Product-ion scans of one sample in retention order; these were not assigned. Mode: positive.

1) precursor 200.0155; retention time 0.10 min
98.9741 100.0
99.9757 11.0
102.0122 11.9
114.9493 13.6
116.9710 9.1
117.0015 9.1
119.0561 9.1
122.9564 12.1
128.9620 9.7
132.9536 9.5
133.9564 10.2
134.9606 7.6
135.9628 8.4
136.9570 10.2
138.9517 7.6
139.9945 8.6
140.9561 7.8
150.9538 8.6
155.0047 9.5
161.0365 10.8
165.1711 10.4
170.9559 9.7
171.0964 6.5
172.9561 9.1
183.0180 8.0
188.9954 10.2

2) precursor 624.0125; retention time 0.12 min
393.9711 2.2
475.9913 3.0
477.9897 4.3
540.0048 12.9
558.0165 4.1
622.0283 100.0

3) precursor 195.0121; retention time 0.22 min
73.9331 4.0
97.0820 4.2
98.9306 10.5
98.9751 100.0
99.9757 6.9
100.0851 6.1
116.9846 18.5
132.9605 6.3
139.0104 7.4
142.9535 15.6
146.9638 6.9
152.9075 6.9
155.9793 11.4
158.9965 6.7
160.0061 10.1
168.0099 14.3
177.0918 4.4
193.0963 7.0

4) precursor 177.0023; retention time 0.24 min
46.0299 7.0
71.9392 6.2
98.9733 100.0
99.0097 3.3
99.0612 5.1
99.1107 4.3
101.0067 21.0
112.9269 6.4
116.9849 20.9
119.0236 8.0
124.0194 5.1
131.0617 8.6
132.0669 12.3
132.9650 6.7
133.0728 7.5
134.0772 4.3
143.0153 7.0
145.0775 6.8
159.1068 5.7
160.0488 7.3
161.9084 8.1
175.1283 4.1

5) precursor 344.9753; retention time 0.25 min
101.1104 11.5
104.9899 100.0
164.9235 32.9
180.8962 15.1
180.9848 9.1
184.0064 8.2
198.9873 17.5
201.0043 9.5
203.0195 11.0
218.0472 8.2
219.0193 30.1
220.0245 11.3
223.0231 15.1
224.9308 10.2
225.0101 9.5
225.9490 9.7
226.0155 10.0
240.9043 10.2
240.9873 21.4
242.9643 9.1
243.0174 22.1
244.9552 10.6
259.9299 11.0
260.0103 8.7
261.9987 8.7
262.9810 41.6
263.0158 8.9
263.0228 8.4
278.0048 10.4
278.9738 10.0
280.8969 8.9
282.9705 10.8
286.8540 9.1
296.9888 10.2
301.0533 9.3
319.9166 8.4

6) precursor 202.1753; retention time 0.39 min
48.9337 4.9
49.9195 4.5
98.9738 13.2
101.0165 12.7
102.0906 100.0
103.0946 9.5
110.0980 4.7
111.0825 5.4
111.1044 4.7
113.0412 5.2
113.9883 4.7
116.0828 4.5
116.9780 4.3
118.0537 4.8
119.0258 4.3
121.0030 4.4
123.1145 7.9
124.0373 4.2
128.1022 7.4
130.9981 4.1
137.0293 4.2
137.0549 4.8
138.0625 4.4
140.0276 5.2
146.1158 7.6
153.9101 4.8
155.0198 4.0
155.0495 4.8
156.0540 4.3
159.0919 4.2
163.0235 5.4
182.1664 5.4
187.0867 4.8

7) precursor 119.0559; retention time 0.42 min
92.0479 100.0
93.0522 14.5
102.0340 9.1

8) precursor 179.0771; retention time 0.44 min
92.0461 3.0
98.9750 6.2
109.0764 3.1
118.0518 3.0
119.0605 3.1
130.8278 2.8
131.0606 36.3
131.8944 3.2
132.0686 100.0
133.0738 21.8
134.0763 3.0
135.1020 3.4
139.0835 3.3
145.0013 3.2
147.0503 5.5
147.0924 3.5
148.0626 3.6
149.0643 3.2
160.0896 3.3
161.0720 32.8
162.0728 4.3
179.0785 5.7

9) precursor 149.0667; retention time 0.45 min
104.0487 18.2
105.0489 2.4
119.0608 2.3
131.0609 100.0
132.0639 10.4
149.0706 3.5

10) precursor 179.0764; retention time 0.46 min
74.9406 3.8
91.1048 3.8
92.0499 5.0
94.9253 4.5
98.9750 12.8
102.9951 5.4
119.0631 5.1
120.0655 4.0
131.0598 31.4
132.0222 4.0
132.0687 100.0
133.0744 22.1
134.0793 8.4
135.0304 3.9
135.0535 4.9
145.0061 3.4
147.0566 9.9
147.0875 4.4
148.0611 7.6
160.1048 3.5
161.0396 3.6
161.0714 27.2
162.0749 14.2
173.0770 4.2
177.0603 5.0
177.1029 3.9

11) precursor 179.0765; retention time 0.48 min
92.0505 9.4
97.0390 9.8
98.9727 8.3
100.1112 10.4
100.9866 8.9
103.0355 10.4
104.0530 10.0
106.0548 10.5
114.0648 7.5
116.0486 8.9
118.0560 10.5
119.0520 7.5
122.0564 8.3
122.0938 10.0
124.9849 9.8
128.0943 9.6
131.0613 39.6
131.1603 10.2
131.8988 7.7
132.0690 100.0
133.0733 13.7
134.0833 10.9
135.0879 8.1
136.0720 9.0
143.0060 7.9
144.0710 7.7
148.0623 9.8
150.9761 9.6
154.0237 9.4
160.0894 8.7
161.0718 39.0
168.0540 8.5
170.0811 10.0
177.0689 8.5
177.1062 10.9
179.0797 8.7

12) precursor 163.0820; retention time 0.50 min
92.0478 2.9
119.0595 6.2
131.0602 18.5
132.0681 42.9
133.0720 4.3
145.0763 100.0
146.0800 6.5

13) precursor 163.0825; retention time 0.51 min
92.0467 3.5
119.0600 2.7
131.0600 14.8
132.0682 33.2
133.0726 3.8
145.0761 100.0
146.0787 7.8
163.0865 17.8

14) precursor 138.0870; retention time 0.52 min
72.0371 38.4
90.9452 43.1
91.0552 40.4
92.0485 37.0
93.0606 32.9
94.0634 85.6
94.0849 36.3
95.0733 100.0
96.0775 36.3
98.0406 30.8
98.9719 28.8
103.0534 32.2
104.0476 54.1
105.0570 31.5
106.0629 29.4
108.0789 95.9
109.0888 33.6
109.9336 41.1
110.0933 65.0
113.0391 41.8
118.1077 32.2
119.9955 37.7
120.0739 33.6
121.0884 51.3
122.0611 64.4
123.0660 87.0
133.0775 33.6
136.0773 65.0
136.1113 40.4

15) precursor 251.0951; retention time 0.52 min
49.0799 3.5
99.0454 3.3
100.1143 8.7
100.9909 5.4
104.0269 3.9
113.0391 3.6
119.0603 100.0
131.0598 6.8
132.0657 8.0
133.0767 6.5
133.8380 3.5
134.0359 3.2
137.0526 4.4
143.0018 3.4
144.0661 3.2
145.0163 5.4
145.0756 3.2
146.0204 4.4
157.0769 3.2
159.0920 68.3
160.0957 9.2
161.0759 3.3
167.9224 3.2
168.9961 3.7
177.1022 98.2
178.1047 20.3
179.1106 6.8
181.0389 3.4
185.1091 6.0
189.0453 3.4
189.1007 3.3
190.1017 3.4
191.0827 7.7
205.0876 3.7
212.9852 3.4
215.0768 3.7

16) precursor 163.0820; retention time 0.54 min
73.0075 4.2
92.0466 4.3
93.0491 4.1
98.0918 4.6
98.9445 3.1
102.9666 3.2
102.9968 3.5
103.0536 4.4
107.0585 3.7
116.0356 4.1
117.0575 5.7
119.0237 4.8
119.0595 10.1
120.0804 3.0
121.0112 5.3
128.0484 7.8
129.0434 3.1
130.8820 3.2
131.0602 16.1
131.0891 5.0
132.0658 37.3
133.0041 4.0
133.0719 5.0
140.1334 3.3
145.0129 4.6
145.0755 100.0
145.8258 3.1
146.0803 8.3
154.8984 3.0
161.0240 3.5
161.0745 5.0
161.1059 3.8

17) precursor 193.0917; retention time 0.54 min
87.9454 4.6
92.0428 6.3
94.0551 5.0
107.8935 5.9
118.0494 11.9
119.0601 16.9
120.0608 5.0
124.8892 4.2
128.0919 4.6
131.0621 6.3
132.0710 15.8
132.9542 4.2
133.0746 8.3
134.0520 5.0
134.0934 4.1
136.1183 3.9
145.0761 100.0
145.1087 4.5
146.0836 71.2
147.0555 4.4
147.0902 14.5
148.0919 4.6
157.0766 4.0
158.0901 4.4
161.0695 8.1
173.0660 4.2
175.0887 32.1
176.0971 6.5

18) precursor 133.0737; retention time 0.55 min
92.0479 15.0
93.0522 2.8
106.0639 0.7
118.0519 6.1
119.0556 0.8
131.0601 3.3
133.0765 100.0

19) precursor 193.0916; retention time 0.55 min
92.0619 7.0
98.9731 6.0
113.0137 5.5
116.9909 7.5
119.0597 15.7
120.1066 5.5
129.0163 5.0
129.0547 5.1
130.0643 5.0
131.0606 17.2
131.9478 5.6
132.0175 4.9
132.0668 18.9
132.9605 9.7
133.0733 14.2
134.0510 11.6
134.9993 5.0
136.1113 5.7
145.0762 83.6
145.9171 5.7
146.0831 100.0
147.0890 22.9
147.9637 5.0
148.0573 5.1
148.0943 5.5
154.9677 6.4
156.0663 6.1
157.0703 7.5
159.0843 6.0
160.0942 6.1
162.0958 6.9
162.9907 5.0
173.0791 6.4
175.0869 59.9
175.1193 14.6
176.0908 11.6

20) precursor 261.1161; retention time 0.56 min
94.0146 19.0
98.9747 100.0
116.9852 25.1
124.8514 18.0
127.9816 18.3
128.0536 18.3
128.9870 32.5
131.0571 24.4
132.0666 38.6
133.0740 66.8
134.9514 19.7
142.9512 18.0
143.9516 19.0
145.0764 75.6
149.9563 18.3
154.9961 18.0
157.0761 44.1
163.0188 29.2
173.0706 73.6
173.1077 46.1
177.0125 23.0
181.0352 19.7
182.0824 18.0
183.0910 26.1
189.0912 19.7
192.9749 18.6
197.1067 61.7
199.1245 29.5
201.0641 19.3
201.1040 26.1
203.0602 46.1
215.1174 30.9
225.1049 45.4
231.1136 25.8
243.1133 71.5
245.1202 26.4

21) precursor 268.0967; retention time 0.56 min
90.0749 3.9
98.9761 3.2
100.0693 3.9
102.1288 3.2
106.0260 3.4
106.9577 4.8
110.0337 6.5
119.0347 6.3
119.0572 5.3
121.0324 3.2
122.0673 3.1
127.9546 3.9
132.9582 3.2
133.0762 34.6
134.0796 31.3
135.0326 3.6
136.0337 3.8
136.0617 100.0
137.0596 7.1
139.0104 4.6
152.0568 26.8
153.0569 3.7
154.9986 3.4
160.9568 3.4
163.0161 3.4
164.9961 3.4
166.8495 3.5
167.0756 3.9
168.1182 3.5
173.0347 5.1
181.0274 4.1
212.9504 3.9
216.9830 3.2
217.0588 3.9
224.9637 3.3
226.9725 3.4

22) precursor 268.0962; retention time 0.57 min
68.0692 4.6
80.0855 4.8
94.0338 4.2
102.9685 3.8
114.9691 4.7
119.0362 4.6
133.0201 3.9
133.0766 33.7
134.0790 26.8
135.0369 9.0
136.0610 100.0
137.0631 14.9
139.0385 4.2
141.0199 3.9
142.0254 4.3
143.0677 3.8
145.9627 4.0
146.9156 4.4
148.9314 5.9
149.9611 4.3
152.0545 8.7
153.0354 4.9
157.0167 4.0
163.0151 4.5
168.9242 3.8
170.9950 4.3
171.0938 5.1
173.0712 4.0
186.0002 3.8
192.9499 4.0
202.9770 3.9
209.9304 9.3
209.9631 3.8
211.0711 4.6
218.9525 4.1
229.0714 4.6

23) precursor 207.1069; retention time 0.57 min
86.9745 7.0
89.0060 8.2
92.0504 10.0
104.0483 8.8
111.0267 7.6
113.0749 8.3
121.0089 17.5
131.0026 6.5
131.0593 87.5
132.0676 100.0
133.0744 35.7
138.9916 6.3
144.0660 6.5
145.0760 44.8
146.0780 10.7
149.0654 11.5
154.0555 6.2
156.0679 20.6
157.0769 9.2
158.0880 13.0
159.0916 65.1
160.0948 16.5
161.0946 7.0
164.1096 6.5
169.0818 6.2
171.0905 39.0
172.0963 6.5
180.2069 7.6
187.0866 16.3
189.1026 61.7
198.1248 7.0
207.1089 21.1

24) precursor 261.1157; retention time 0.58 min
98.9730 100.0
129.0502 10.9
131.0611 14.4
132.0667 48.7
133.0762 49.4
144.0687 20.3
145.0756 27.0
146.0780 20.3
147.0863 11.7
155.0023 16.7
155.0589 11.5
157.0398 14.2
157.0731 16.9
158.9937 27.8
159.0717 12.1
161.0286 13.0
163.0110 14.9
166.9804 10.9
169.0698 10.7
170.0019 11.7
173.0693 52.5
173.1026 15.5
175.0047 12.3
183.0961 14.9
183.0997 23.2
184.0955 12.5
191.0418 12.5
191.0775 31.2
197.1080 16.5
201.1003 28.1
203.0533 13.4
204.0847 11.7
215.1167 27.8
218.1388 11.9
225.1042 15.9
243.1195 30.3

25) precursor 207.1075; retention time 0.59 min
102.9952 4.6
104.0471 7.1
119.0591 11.3
121.0634 3.6
123.9042 3.7
129.0569 4.5
130.8796 3.6
130.9661 3.8
131.0601 84.2
132.0672 86.1
133.0743 37.0
134.0820 6.3
145.0062 6.0
145.0768 26.3
146.0811 7.1
150.8585 4.0
154.0949 3.6
156.0676 23.0
157.0726 3.6
158.0819 6.1
159.0905 48.8
160.0932 7.9
160.1149 4.0
161.0415 3.7
162.0905 4.1
163.0174 8.2
169.0765 16.0
170.0826 3.6
171.0916 63.8
172.0925 6.4
172.1108 6.0
173.1058 4.5
187.0851 7.4
189.1025 100.0
190.1079 4.5
205.0968 13.0

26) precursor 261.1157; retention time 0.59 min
97.0114 21.3
98.9733 100.0
102.1234 20.9
113.0345 21.6
119.0648 20.5
124.9868 21.6
127.0384 20.2
128.9891 33.2
129.0365 21.3
131.0601 36.5
132.0670 39.2
133.0775 63.0
141.0492 44.8
143.0273 28.3
144.0665 30.2
145.0067 32.5
145.0744 51.8
146.0779 44.0
157.0430 32.8
157.0716 33.6
161.0377 33.6
162.0359 28.0
163.0193 51.5
173.0691 70.2
174.1003 20.2
181.0727 20.9
183.0314 30.2
183.0935 57.8
189.0036 21.6
191.0760 33.6
201.0367 26.9
201.1064 42.1
203.0558 20.9
215.1149 50.0
225.1057 20.2
245.1212 26.5

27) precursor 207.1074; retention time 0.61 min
52.0208 7.4
101.0203 6.4
104.0529 7.4
104.9821 9.1
107.9677 7.4
109.0662 7.7
118.0752 7.5
119.0610 17.6
119.0790 6.8
120.0650 6.6
121.0082 9.5
121.0892 7.3
127.0383 13.7
129.0049 8.8
131.0588 83.8
132.0667 100.0
133.0729 34.1
139.0290 7.4
141.0127 7.1
143.0093 8.0
144.0788 10.2
145.0048 7.1
145.0747 60.4
150.9342 7.8
156.0677 43.0
158.0834 9.9
159.0539 11.6
159.0907 60.5
169.0755 41.3
171.0918 59.9
171.1666 7.7
172.0909 16.1
174.9940 8.7
187.0847 13.0
188.0915 9.2
189.1022 93.6

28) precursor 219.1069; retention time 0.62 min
88.0199 12.8
98.0956 13.8
98.9750 21.2
104.0529 13.1
119.0170 12.3
119.0574 23.9
131.0588 62.8
132.0675 85.7
133.0755 28.8
135.0368 14.8
143.0307 15.8
143.0628 14.0
144.8738 15.3
145.0749 100.0
146.0792 13.8
147.0409 14.5
147.0930 36.5
157.0767 90.9
158.0824 38.4
161.0365 12.8
161.0695 18.0
165.1020 14.5
169.0825 12.8
170.0911 12.3
172.0997 23.6
173.0715 17.2
173.1071 83.8
174.1097 27.1
176.0373 14.0
185.0351 12.8
185.0687 23.4
195.0326 11.8
201.1029 72.0
202.1073 41.6
203.0837 33.0
203.1211 24.6

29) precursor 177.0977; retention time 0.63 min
92.0482 2.1
118.0533 3.1
119.0595 8.0
131.0604 17.0
132.0669 13.4
133.0754 11.6
144.0668 2.9
157.0761 2.0
158.0839 3.5
159.0921 100.0
160.0948 8.4

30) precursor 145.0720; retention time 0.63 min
58.9384 3.2
72.9752 2.4
78.9505 3.0
91.9797 2.9
92.0478 8.1
97.0917 3.1
102.0282 3.2
104.0524 4.4
113.0875 4.7
118.0575 4.3
119.0602 21.3
120.0628 2.9
122.0166 2.6
128.0512 3.0
129.0433 3.7
130.0414 2.8
131.0616 2.6
132.0675 3.2
143.0624 7.3
145.0755 100.0

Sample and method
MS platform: impact
Study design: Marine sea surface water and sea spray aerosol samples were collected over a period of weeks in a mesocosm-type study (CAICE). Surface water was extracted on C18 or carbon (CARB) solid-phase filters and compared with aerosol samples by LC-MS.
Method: injection 10 uL
Extract: aerosol headspace collection
Material: sea spray aerosol
Project: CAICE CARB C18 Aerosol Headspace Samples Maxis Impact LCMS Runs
